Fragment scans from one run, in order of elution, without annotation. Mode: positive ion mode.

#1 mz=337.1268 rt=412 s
BEGIN PEAKS
152.1019 (100)
126.9496 (56)
294.1136 (51)
305.2092 (51)
318.2493 (51)
130.8273 (49)
149.0232 (49)
158.9773 (49)
171.0349 (49)
210.0391 (49)
290.2360 (49)
117.0648 (44)
227.0389 (44)
231.0377 (44)
291.2021 (44)
225.2237 (33)
END PEAKS

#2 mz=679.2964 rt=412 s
BEGIN PEAKS
365.1355 (100)
337.1042 (39)
366.1381 (30)
338.1034 (13)
469.3398 (5)
339.1130 (4)
677.4626 (4)
291.2225 (4)
301.8423 (4)
676.4841 (4)
251.1993 (3)
367.1401 (3)
648.4784 (3)
138.1004 (3)
319.2041 (3)
359.2474 (3)
380.3305 (3)
107.0863 (3)
258.1412 (3)
294.1341 (3)
640.4080 (3)
163.0781 (3)
163.1126 (3)
217.1990 (3)
244.1530 (3)
344.1512 (3)
675.9257 (3)
676.9495 (3)
105.0734 (3)
164.0814 (3)
220.1773 (3)
283.2569 (3)
310.2769 (3)
415.2411 (3)
105.0286 (3)
143.0814 (3)
END PEAKS

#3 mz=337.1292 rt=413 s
BEGIN PEAKS
299.2572 (100)
173.0900 (93)
319.1969 (93)
161.1354 (85)
151.0909 (81)
229.0926 (81)
198.0247 (78)
217.0788 (78)
295.1237 (78)
185.0392 (74)
207.2105 (74)
224.0470 (74)
257.2507 (74)
295.2271 (74)
129.9668 (70)
153.9908 (70)
225.2251 (67)
313.1424 (63)
END PEAKS

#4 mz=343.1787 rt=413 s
BEGIN PEAKS
163.0759 (100)
105.0329 (42)
164.0780 (31)
257.0658 (5)
230.1651 (4)
293.1562 (4)
333.6978 (4)
162.9856 (4)
259.0940 (4)
304.1680 (4)
306.2868 (4)
123.1258 (3)
195.1312 (3)
281.0661 (3)
324.3663 (3)
340.2270 (3)
131.0753 (3)
169.0800 (3)
260.0453 (3)
299.2641 (3)
303.1356 (3)
106.0367 (3)
321.2070 (3)
END PEAKS

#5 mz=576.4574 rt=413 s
BEGIN PEAKS
365.1317 (100)
261.1077 (47)
294.1238 (43)
573.4735 (43)
413.3751 (38)
574.3160 (38)
257.2858 (37)
539.3704 (37)
571.3542 (37)
395.3640 (35)
574.7549 (34)
143.1052 (33)
169.1214 (33)
200.0189 (33)
166.0918 (32)
513.3495 (32)
142.0606 (30)
329.3033 (30)
125.1015 (29)
193.0483 (29)
546.4117 (29)
574.4603 (29)
135.1098 (28)
163.0757 (28)
337.1066 (28)
414.3866 (28)
457.7085 (28)
512.0485 (28)
105.0693 (27)
131.0889 (27)
167.1106 (27)
317.2179 (27)
564.4368 (27)
98.1048 (25)
192.0193 (25)
212.9855 (25)
END PEAKS

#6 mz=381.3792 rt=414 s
BEGIN PEAKS
145.1010 (100)
159.1167 (95)
133.1000 (83)
147.1112 (71)
173.1340 (69)
241.1928 (69)
157.1012 (63)
197.1291 (59)
105.0713 (57)
95.0853 (52)
109.0996 (52)
106.0730 (48)
261.2612 (48)
161.1323 (45)
196.1304 (45)
201.1613 (44)
233.2248 (43)
130.0802 (42)
325.2857 (37)
285.2531 (33)
146.1081 (32)
358.2457 (32)
199.1457 (31)
255.2112 (31)
167.1081 (30)
125.1359 (29)
247.2504 (29)
269.2241 (29)
339.3134 (29)
297.2574 (28)
181.1840 (27)
278.1339 (27)
119.0888 (26)
137.1325 (26)
176.9776 (26)
184.0804 (26)
END PEAKS

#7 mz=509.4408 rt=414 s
BEGIN PEAKS
327.2007 (100)
177.1116 (80)
133.0850 (68)
315.2892 (30)
283.1775 (23)
239.1505 (21)
183.2122 (21)
284.1702 (20)
134.0896 (16)
327.2609 (14)
221.1423 (13)
328.2073 (13)
107.0892 (12)
313.2222 (11)
203.0900 (11)
222.1432 (11)
307.2794 (11)
377.3299 (11)
115.0046 (10)
175.0909 (10)
277.2120 (10)
113.1322 (10)
369.6928 (10)
504.2816 (10)
173.1319 (9)
179.1270 (9)
191.1387 (9)
216.8563 (9)
296.1733 (9)
297.1870 (9)
321.1644 (9)
323.2235 (9)
493.3229 (9)
135.1012 (9)
330.2566 (9)
123.0442 (8)
END PEAKS

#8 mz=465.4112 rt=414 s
BEGIN PEAKS
283.1745 (100)
133.0875 (76)
177.1110 (21)
183.2108 (18)
178.1159 (14)
271.2628 (12)
195.1233 (10)
134.0926 (9)
284.1767 (9)
239.1458 (8)
315.2910 (7)
316.2945 (6)
323.1092 (6)
91.0468 (5)
161.1067 (5)
176.1244 (5)
196.1304 (5)
221.1384 (5)
349.2303 (5)
463.2872 (5)
113.1320 (5)
210.9247 (5)
285.1755 (5)
427.3141 (5)
130.9706 (5)
135.0867 (5)
135.1052 (5)
283.9032 (5)
329.2060 (5)
413.3472 (5)
172.9854 (4)
235.1388 (4)
265.1649 (4)
301.1485 (4)
439.1552 (4)
175.0916 (4)
END PEAKS

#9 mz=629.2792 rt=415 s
BEGIN PEAKS
163.0738 (100)
338.1101 (43)
311.2533 (39)
164.0798 (37)
337.1098 (37)
131.0708 (36)
141.1109 (36)
105.0334 (33)
411.3633 (32)
175.1522 (31)
325.1948 (30)
427.3674 (30)
344.2547 (29)
199.1203 (28)
599.3191 (28)
99.0425 (27)
389.2540 (27)
626.3837 (27)
171.1052 (26)
611.4689 (26)
464.8399 (25)
193.0864 (24)
233.1763 (24)
261.1561 (24)
299.1920 (24)
136.9254 (23)
179.0947 (23)
205.9932 (23)
261.1124 (23)
300.2902 (23)
415.2049 (23)
441.2828 (23)
454.3929 (23)
468.2798 (23)
106.0356 (22)
165.0776 (22)
END PEAKS

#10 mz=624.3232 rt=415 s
BEGIN PEAKS
163.0752 (100)
105.0336 (44)
369.1332 (38)
164.0791 (22)
370.1362 (16)
221.1172 (16)
337.1045 (14)
621.4409 (14)
239.1328 (9)
427.3645 (9)
428.3626 (8)
311.2549 (7)
338.1106 (7)
353.2473 (7)
165.0865 (7)
325.1979 (7)
339.1084 (6)
620.4521 (6)
287.0880 (6)
419.2294 (6)
171.1192 (6)
227.1679 (6)
607.4044 (6)
147.1169 (5)
159.1250 (5)
607.2888 (5)
141.1168 (5)
195.1359 (5)
205.1466 (5)
419.2741 (5)
133.0999 (5)
198.0165 (5)
372.3354 (5)
374.2715 (5)
223.1286 (5)
312.2607 (5)
END PEAKS

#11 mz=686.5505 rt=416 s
BEGIN PEAKS
255.2318 (100)
256.2336 (20)
669.4861 (14)
365.1356 (13)
177.1108 (12)
133.0870 (11)
157.0912 (6)
214.1101 (6)
219.1579 (6)
246.1891 (6)
267.1599 (6)
149.0912 (6)
309.2084 (6)
581.4214 (6)
257.2345 (6)
315.2757 (6)
651.4459 (6)
168.1069 (6)
203.0731 (6)
670.5383 (6)
109.1029 (5)
145.0072 (5)
159.1153 (5)
165.0661 (5)
255.0077 (5)
405.2145 (5)
635.4270 (5)
228.1398 (5)
246.1548 (5)
327.2143 (5)
336.2745 (5)
541.3674 (5)
137.1326 (5)
173.0979 (5)
271.2671 (5)
277.2197 (5)
END PEAKS

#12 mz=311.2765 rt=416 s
BEGIN PEAKS
309.1284 (100)
121.8870 (85)
309.2168 (74)
155.1403 (65)
177.1576 (62)
211.9771 (62)
233.2340 (62)
149.0257 (59)
237.1429 (59)
127.0752 (56)
276.1250 (56)
309.1615 (56)
END PEAKS

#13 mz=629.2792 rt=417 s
BEGIN PEAKS
255.2347 (100)
261.1107 (91)
409.1284 (65)
164.0788 (63)
338.1108 (61)
105.0323 (53)
337.1045 (50)
341.3244 (41)
163.0773 (39)
256.2406 (38)
165.0787 (34)
365.1336 (33)
428.1736 (32)
626.4883 (31)
441.2867 (30)
168.1068 (29)
221.1203 (29)
411.3545 (29)
159.1228 (28)
222.1175 (28)
144.0749 (26)
257.2429 (26)
277.2228 (26)
463.3858 (26)
428.3588 (25)
369.1249 (24)
449.0051 (24)
217.0818 (23)
471.2970 (23)
602.4232 (23)
133.0906 (23)
141.0860 (23)
171.1041 (23)
296.1870 (23)
308.6995 (23)
491.3157 (23)
END PEAKS

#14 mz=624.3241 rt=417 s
BEGIN PEAKS
163.0756 (100)
105.0333 (32)
221.1172 (18)
164.0787 (14)
255.2341 (10)
369.1364 (9)
337.1005 (8)
106.0398 (8)
621.4532 (7)
222.1223 (6)
427.1727 (5)
445.3705 (4)
435.3184 (4)
620.4517 (4)
608.2540 (3)
311.2502 (3)
312.2588 (3)
370.1406 (3)
165.0813 (3)
427.3526 (3)
428.1850 (3)
188.0943 (3)
205.1123 (3)
381.3536 (3)
172.1157 (2)
201.1605 (2)
425.2797 (2)
429.2125 (2)
182.0468 (2)
428.3603 (2)
605.4332 (2)
241.1489 (2)
295.2262 (2)
403.1917 (2)
464.3896 (2)
END PEAKS

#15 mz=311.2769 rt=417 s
BEGIN PEAKS
293.2469 (100)
135.1181 (74)
149.0613 (73)
243.9418 (49)
107.0829 (47)
165.1222 (47)
246.8945 (47)
127.1177 (45)
135.0428 (45)
205.0440 (45)
219.2076 (45)
254.8742 (45)
263.2001 (45)
175.1073 (43)
273.1891 (43)
309.2446 (43)
168.1480 (41)
197.8597 (41)
283.2034 (41)
123.1170 (39)
261.2298 (39)
271.2864 (39)
119.0826 (37)
121.1002 (37)
204.1851 (37)
275.2798 (37)
265.0370 (35)
309.1290 (29)
END PEAKS

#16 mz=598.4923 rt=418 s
BEGIN PEAKS
255.2317 (100)
256.2325 (19)
581.4268 (19)
177.1113 (18)
582.4297 (11)
133.0880 (9)
416.2708 (9)
415.2488 (8)
332.1417 (7)
269.1327 (7)
335.1814 (7)
388.3141 (7)
266.1695 (6)
109.1038 (6)
153.9983 (6)
162.9755 (6)
268.1388 (6)
319.1970 (6)
323.1163 (6)
365.2641 (6)
107.0925 (5)
135.0890 (5)
221.1394 (5)
240.1620 (5)
342.2103 (5)
580.3239 (5)
97.1011 (5)
185.1556 (5)
275.1644 (5)
361.2928 (5)
367.2503 (5)
387.3017 (5)
415.3627 (5)
184.2234 (5)
209.1526 (5)
219.1107 (5)
END PEAKS

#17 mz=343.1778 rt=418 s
BEGIN PEAKS
163.0757 (100)
105.0343 (36)
106.0376 (11)
301.1416 (9)
164.0774 (6)
341.2825 (6)
230.1532 (4)
193.0815 (4)
132.9577 (4)
132.0993 (4)
205.1608 (4)
123.0134 (4)
319.0905 (4)
324.3540 (4)
108.0865 (3)
131.9897 (3)
160.9891 (3)
165.0788 (3)
227.0569 (3)
232.9122 (3)
325.3897 (3)
162.1314 (3)
243.1017 (3)
265.2491 (3)
137.1325 (3)
201.1453 (3)
307.2620 (3)
325.2749 (3)
340.3848 (3)
173.0089 (3)
187.1276 (3)
309.2762 (3)
341.2478 (3)
END PEAKS

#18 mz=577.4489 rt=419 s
BEGIN PEAKS
397.3461 (100)
575.4130 (60)
398.3481 (23)
303.1839 (16)
495.3745 (10)
415.3532 (9)
285.1765 (8)
267.1609 (6)
575.3604 (6)
157.1006 (6)
121.1001 (5)
513.3801 (5)
145.1017 (5)
416.3586 (5)
399.3520 (5)
183.1214 (4)
337.1054 (4)
161.0951 (4)
265.1443 (4)
441.2826 (4)
496.3806 (4)
326.1988 (4)
385.2263 (4)
321.1945 (3)
215.1936 (3)
501.3048 (3)
247.1352 (3)
119.0870 (3)
235.0959 (3)
304.1817 (3)
342.2949 (3)
514.3696 (3)
225.1645 (3)
364.1289 (3)
97.1011 (3)
179.1079 (3)
END PEAKS

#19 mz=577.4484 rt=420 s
BEGIN PEAKS
575.4119 (100)
397.3444 (48)
303.1861 (27)
337.1027 (21)
398.3515 (20)
415.3528 (16)
513.3843 (14)
163.0746 (12)
285.1760 (11)
211.1501 (10)
496.3700 (10)
495.3735 (10)
365.1333 (9)
337.2376 (9)
133.0907 (8)
227.1918 (8)
231.1346 (8)
147.1134 (7)
177.1656 (7)
255.1569 (7)
268.1780 (7)
399.3248 (7)
129.0573 (7)
213.1047 (7)
221.1314 (7)
295.2469 (7)
368.3715 (7)
425.2225 (7)
543.3769 (7)
135.1140 (7)
202.1335 (7)
323.0879 (7)
338.1108 (7)
574.4669 (7)
91.0563 (6)
107.0493 (6)
END PEAKS

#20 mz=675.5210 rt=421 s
BEGIN PEAKS
365.1352 (100)
337.1051 (52)
366.1396 (15)
377.2081 (6)
383.1859 (4)
387.2364 (4)
672.5258 (4)
144.0678 (4)
343.1502 (4)
185.1124 (4)
242.1628 (4)
506.9150 (4)
523.2990 (4)
672.4363 (4)
127.0326 (4)
146.0889 (4)
227.1319 (4)
259.1614 (4)
397.1703 (4)
424.2268 (4)
555.3295 (4)
666.4587 (4)
666.9559 (4)
133.0929 (4)
175.1127 (4)
427.2666 (4)
149.0596 (4)
217.1551 (4)
234.1367 (4)
301.1797 (4)
315.1288 (4)
337.2048 (4)
353.2210 (4)
435.2683 (4)
615.3111 (4)
670.4991 (4)
END PEAKS

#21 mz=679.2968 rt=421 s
BEGIN PEAKS
365.1367 (100)
337.1028 (54)
366.1391 (33)
338.1069 (17)
367.1422 (11)
339.1117 (7)
305.1237 (5)
666.9516 (5)
330.2422 (5)
675.4703 (5)
677.4417 (4)
455.3681 (4)
675.4880 (4)
676.4590 (4)
676.0190 (4)
323.2165 (4)
662.4255 (4)
551.2982 (3)
243.1507 (3)
446.4558 (3)
675.9742 (3)
210.1199 (3)
248.1396 (3)
330.3145 (3)
349.8623 (3)
413.3433 (3)
415.2615 (3)
503.9158 (3)
556.8814 (3)
161.1153 (3)
189.0910 (3)
329.3107 (3)
125.0972 (3)
184.0751 (3)
328.2076 (3)
377.2120 (3)
END PEAKS

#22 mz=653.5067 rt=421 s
BEGIN PEAKS
337.1048 (100)
338.1078 (29)
133.0851 (14)
365.1362 (14)
102.0660 (13)
311.2567 (12)
311.2927 (10)
177.1154 (7)
644.9612 (7)
178.1169 (7)
639.4460 (7)
131.0685 (7)
413.2908 (6)
312.2659 (6)
651.4503 (6)
644.7022 (5)
144.0797 (5)
582.7885 (5)
621.4169 (5)
122.0736 (5)
263.0809 (5)
404.7544 (5)
651.3246 (5)
295.2742 (4)
312.3005 (4)
469.3324 (4)
622.9096 (4)
107.0864 (4)
125.1016 (4)
199.0894 (4)
227.1259 (4)
572.8002 (4)
575.6350 (4)
311.8094 (4)
410.2891 (4)
END PEAKS

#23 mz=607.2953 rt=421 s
BEGIN PEAKS
163.0758 (100)
105.0336 (19)
221.1184 (16)
164.0786 (10)
605.3632 (6)
395.3672 (5)
605.3835 (5)
445.3663 (5)
365.1346 (5)
605.3964 (5)
600.9274 (4)
285.2838 (4)
222.1169 (4)
427.1780 (4)
177.1140 (4)
369.1344 (4)
337.1026 (4)
296.1974 (3)
188.1108 (3)
559.3521 (3)
305.7445 (3)
318.1679 (3)
326.2045 (3)
436.7776 (3)
605.2732 (3)
339.2231 (3)
559.2899 (3)
600.2831 (3)
210.1199 (3)
338.7143 (3)
483.2974 (3)
556.2952 (3)
363.1812 (3)
126.0485 (3)
382.9797 (3)
470.8777 (3)
END PEAKS

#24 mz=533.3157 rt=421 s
BEGIN PEAKS
433.1552 (100)
531.3863 (68)
434.1606 (54)
406.1410 (17)
419.1502 (15)
407.1579 (13)
477.2188 (13)
447.1732 (13)
448.1709 (12)
435.1607 (12)
477.3475 (11)
479.2148 (11)
410.2368 (11)
197.0580 (10)
373.2798 (10)
273.0578 (10)
368.2265 (10)
143.1100 (9)
195.1425 (9)
364.0266 (9)
490.2339 (9)
137.0627 (9)
245.1514 (9)
295.1000 (9)
297.1837 (9)
334.7340 (9)
371.2007 (9)
395.1996 (9)
396.3625 (9)
420.1526 (9)
437.1156 (9)
458.2917 (9)
232.0907 (8)
306.9903 (8)
312.9057 (8)
372.1531 (8)
END PEAKS

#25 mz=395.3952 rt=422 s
BEGIN PEAKS
195.1230 (100)
377.3272 (80)
159.1179 (59)
133.1006 (44)
145.1010 (42)
147.1165 (33)
255.2101 (24)
177.1108 (24)
131.0847 (23)
275.2718 (22)
213.1638 (20)
105.0701 (19)
378.3284 (19)
111.1164 (16)
241.1960 (15)
187.1484 (15)
157.1003 (14)
173.1332 (14)
109.1014 (13)
283.2457 (13)
289.2870 (13)
117.0686 (12)
143.0850 (11)
199.1476 (11)
271.2642 (11)
163.1495 (11)
297.2584 (11)
135.1153 (10)
329.3174 (10)
161.1320 (10)
139.1474 (10)
183.2095 (10)
130.0751 (9)
287.2762 (9)
95.0870 (9)
196.1268 (9)
END PEAKS

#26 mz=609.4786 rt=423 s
BEGIN PEAKS
163.0750 (100)
395.3674 (82)
396.3745 (38)
221.1194 (32)
133.0855 (30)
369.1272 (29)
601.4280 (29)
105.0327 (29)
600.9210 (21)
531.3823 (16)
222.1173 (15)
448.3974 (15)
177.1121 (15)
256.2141 (15)
333.1891 (15)
394.3593 (14)
411.3681 (14)
164.0785 (13)
601.9277 (13)
606.3768 (13)
532.3798 (13)
391.1942 (12)
461.0711 (12)
117.0993 (10)
177.0121 (10)
427.1729 (10)
279.1729 (10)
144.0817 (10)
157.0879 (10)
453.1350 (10)
483.3718 (10)
END PEAKS

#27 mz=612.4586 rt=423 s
BEGIN PEAKS
609.9390 (100)
609.4387 (85)
395.3666 (45)
610.4473 (38)
396.3682 (35)
610.9386 (26)
337.1062 (25)
133.0860 (21)
603.3963 (19)
531.3911 (18)
397.3758 (11)
325.1973 (10)
532.3965 (10)
601.4234 (10)
601.9224 (9)
603.9024 (9)
600.9305 (9)
145.0991 (8)
333.1899 (8)
394.3532 (8)
429.3754 (8)
177.1154 (7)
609.0785 (7)
167.1056 (7)
217.1522 (7)
256.2634 (7)
597.3689 (7)
95.0859 (7)
189.1204 (7)
361.7315 (7)
602.9458 (7)
END PEAKS

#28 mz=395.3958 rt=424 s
BEGIN PEAKS
195.1230 (100)
377.3260 (53)
133.1000 (39)
145.1016 (37)
159.1172 (27)
255.2130 (17)
105.0686 (16)
196.1254 (15)
378.3324 (14)
147.1151 (14)
157.1010 (14)
177.1126 (13)
199.1513 (13)
161.1312 (11)
283.2445 (11)
131.0864 (11)
117.0703 (11)
275.2733 (11)
173.1312 (10)
201.1631 (10)
183.2111 (10)
379.3290 (9)
129.0657 (8)
125.1320 (8)
289.2845 (8)
137.1308 (8)
241.1948 (8)
119.0855 (8)
121.1011 (7)
146.1054 (7)
213.1638 (7)
151.1464 (7)
287.2759 (7)
149.1297 (7)
187.1468 (6)
95.0852 (6)
END PEAKS

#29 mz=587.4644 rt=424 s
BEGIN PEAKS
578.9074 (100)
133.0849 (69)
579.4086 (66)
581.3883 (63)
581.8822 (62)
585.4941 (43)
480.7787 (35)
329.3035 (34)
584.4667 (30)
377.2146 (28)
582.3969 (26)
509.4054 (25)
581.9267 (24)
394.2239 (22)
579.9102 (22)
177.1134 (20)
103.0696 (20)
178.1115 (20)
470.1703 (20)
580.4254 (19)
217.2020 (18)
275.1644 (17)
292.1734 (17)
END PEAKS

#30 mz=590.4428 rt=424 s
BEGIN PEAKS
587.9257 (100)
587.4218 (79)
588.4288 (25)
578.9100 (20)
588.9260 (17)
579.4146 (16)
411.3564 (13)
337.1039 (13)
133.0844 (11)
359.1985 (10)
333.1833 (8)
579.9151 (8)
127.1513 (8)
421.2334 (8)
177.1082 (8)
338.1007 (8)
581.8873 (8)
509.4128 (7)
582.3829 (7)
412.3691 (7)
581.4004 (7)
365.1376 (7)
279.1562 (6)
283.1734 (6)
579.3474 (6)
284.1344 (6)
308.2247 (5)
328.7733 (5)
469.1922 (5)
124.0874 (5)
217.0848 (5)
243.1569 (5)
245.0767 (5)
309.1923 (5)
588.6636 (5)
END PEAKS

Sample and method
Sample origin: Homo sapiens
Instrument: maXis
Material: skin swab
Title: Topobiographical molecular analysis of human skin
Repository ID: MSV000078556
